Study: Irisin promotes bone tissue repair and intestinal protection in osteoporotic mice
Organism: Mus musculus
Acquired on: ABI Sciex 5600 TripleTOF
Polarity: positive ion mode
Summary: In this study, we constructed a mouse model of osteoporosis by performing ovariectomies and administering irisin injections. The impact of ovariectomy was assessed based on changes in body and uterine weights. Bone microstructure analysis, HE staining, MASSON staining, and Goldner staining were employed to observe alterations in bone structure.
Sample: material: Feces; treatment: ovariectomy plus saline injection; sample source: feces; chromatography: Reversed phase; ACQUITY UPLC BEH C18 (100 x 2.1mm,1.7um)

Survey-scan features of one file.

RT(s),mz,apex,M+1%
697,112.051,1.5e6,-
697,125.084,1.4e6,-
697,97.077,1.1e6,-
699,115.123,9.3e5,-
699,87.092,6.1e6,-
699,397.383,4.9e6,-
699,100.116,3.7e6,-
699,142.165,9.8e5,-
700,101.071,2.8e6,-
701,101.035,4.4e6,-
701,98.093,8.9e5,-
702,116.144,2.2e6,-
702,398.387,1.5e6,19
702,129.141,9.1e5,-
702,157.178,9.1e5,-
702,75.100,2.7e6,-
702,127.131,1.6e6,-
703,87.092,5.2e6,-
704,113.071,5.1e6,-
704,85.040,3.0e6,-
704,99.056,2.8e6,-
704,76.040,2.5e6,-
704,115.051,1.7e6,-
704,81.045,1.2e6,-
704,112.051,1.1e6,-
704,113.116,2.0e6,-
704,100.097,9.3e5,-
705,88.113,3.4e6,-
705,127.123,3.2e6,-
706,142.155,3.0e6,-
707,141.139,9.3e6,-
707,100.116,5.0e6,-
707,75.101,2.6e6,-
707,128.149,2.0e6,-
707,142.165,1.3e6,-
708,125.091,3.4e6,-
708,98.093,9.1e5,-
709,113.071,6.0e6,-
709,85.040,2.8e6,-
709,99.056,2.8e6,-
709,81.045,1.4e6,-
709,100.064,1.2e6,-
710,87.092,5.7e6,-
710,85.085,5.0e6,4
710,88.076,3.7e6,-
713,76.040,2.3e6,-
713,115.051,1.7e6,-
713,113.108,3.7e6,-
714,125.084,1.0e6,-
715,131.163,1.4e6,-
716,158.154,1.6e6,-
717,140.082,5.6e6,-
718,88.076,3.6e6,-
718,139.123,8.5e6,-
719,100.096,9.1e5,-
720,111.092,8.2e6,-
720,125.091,7.2e6,-
720,99.081,6.2e6,-
720,140.082,6.1e6,7
720,99.056,3.6e6,-
720,100.064,2.8e6,-
720,139.075,2.3e6,-
720,81.045,2.2e6,-
720,125.084,1.1e6,-
720,156.077,1.0e6,-
721,100.109,4.9e6,-
721,128.139,1.8e6,-
721,369.352,1.6e6,30
723,128.140,1.2e6,-
723,110.072,1.5e6,-
723,97.077,1.3e6,-
723,112.087,1.1e6,-
723,126.103,8.9e5,-
724,101.071,3.3e6,-
725,83.061,7.1e6,-
725,101.035,5.8e6,-
725,113.071,5.2e6,-
725,76.040,2.4e6,-
725,115.051,2.1e6,-
725,112.051,1.5e6,-
725,121.065,9.3e5,-
727,139.123,9.1e6,-
727,87.092,6.2e6,-
727,383.204,1.4e6,-
727,80.050,1.2e6,-
728,90.977,1.3e6,-
730,100.096,1.0e6,-
731,83.061,5.0e6,-
731,76.040,2.5e6,-
731,99.056,2.5e6,-
731,100.064,1.8e6,-
732,101.035,4.4e6,-
732,115.051,1.7e6,-
733,140.082,3.4e6,-
733,81.045,1.5e6,-
733,139.074,1.5e6,-
733,128.139,1.4e6,-
734,142.166,9.7e5,-
734,100.116,4.0e6,-
734,98.100,9.2e5,-
735,123.079,5.9e6,12
735,85.040,5.0e6,-
737,83.061,6.4e6,5
737,113.071,5.7e6,4
737,97.077,1.3e6,-
737,112.087,1.1e6,-
737,99.101,7.4e6,-
737,110.072,1.1e6,-
738,88.076,3.3e6,-
739,142.154,1.3e6,-
739,128.139,1.6e6,-
740,313.274,1.7e6,-
741,99.081,8.2e6,-
741,83.061,6.2e6,-
741,113.071,6.0e6,-
741,101.035,4.8e6,-
741,101.071,2.9e6,-
741,85.040,2.9e6,-
741,76.040,2.3e6,-
741,112.051,2.0e6,-
741,115.051,1.8e6,-
741,81.045,1.1e6,-
741,112.087,8.7e5,-
742,87.092,5.9e6,-
743,139.123,9.1e6,-
743,141.139,9.0e6,-
743,85.085,4.8e6,-
743,693.565,4.5e6,46
743,88.076,3.7e6,-
743,128.139,1.8e6,-
743,709.541,9.3e5,-
746,83.061,7.1e6,-
746,113.071,5.2e6,-
746,76.040,3.0e6,-
746,99.056,2.5e6,-
746,85.040,2.4e6,-
746,140.082,2.2e6,-
746,110.072,1.6e6,-
746,100.064,1.4e6,-
746,81.045,1.0e6,-
747,122.097,8.7e5,-
748,88.076,3.5e6,-
750,685.436,1.1e6,44
751,156.175,8.0e6,-
751,87.092,6.1e6,-
752,100.109,3.9e6,-
754,102.119,1.2e6,-
754,142.165,1.1e6,-
754,98.100,1.1e6,-
755,87.092,5.9e6,-
755,88.076,3.6e6,-
755,158.191,1.0e6,-
755,83.061,5.8e6,-
755,101.035,3.0e6,-
755,76.040,2.3e6,-
755,99.056,2.1e6,-
755,115.051,1.8e6,-
755,708.513,1.4e6,42
755,103.132,1.2e6,-
755,81.045,9.2e5,-
756,113.071,3.3e6,-
756,123.080,2.7e6,-
756,85.040,2.3e6,-
756,663.454,2.0e6,-
756,110.072,1.0e6,-
756,331.285,1.0e6,-
757,762.559,3.5e6,51
757,112.087,9.7e5,-
757,231.121,9.1e5,-
757,111.092,7.1e6,-
757,75.101,3.3e6,-
758,87.092,6.9e6,5
758,88.113,3.4e6,-
758,128.139,1.6e6,-
758,115.087,1.0e6,-
759,146.981,3.6e6,-
759,87.056,3.1e6,-
759,128.107,3.0e6,-
759,808.582,9.2e5,-
760,126.078,8.0e6,-
760,134.081,5.5e6,-
760,152.093,2.2e6,-
760,786.601,8.6e6,46
760,271.917,8.5e6,-
760,810.602,5.2e6,49
760,312.944,5.0e6,-
760,760.586,4.8e6,57
760,144.957,4.5e6,-
760,151.036,4.1e6,-
760,294.000,4.0e6,-
760,211.553,3.9e6,-
760,330.917,3.6e6,-
760,194.118,2.9e6,-
760,159.149,2.8e6,-
760,289.890,2.6e6,-
760,130.061,2.4e6,-
760,331.914,2.2e6,-
760,95.044,1.6e6,-
760,295.995,1.5e6,-
760,123.081,1.4e6,-
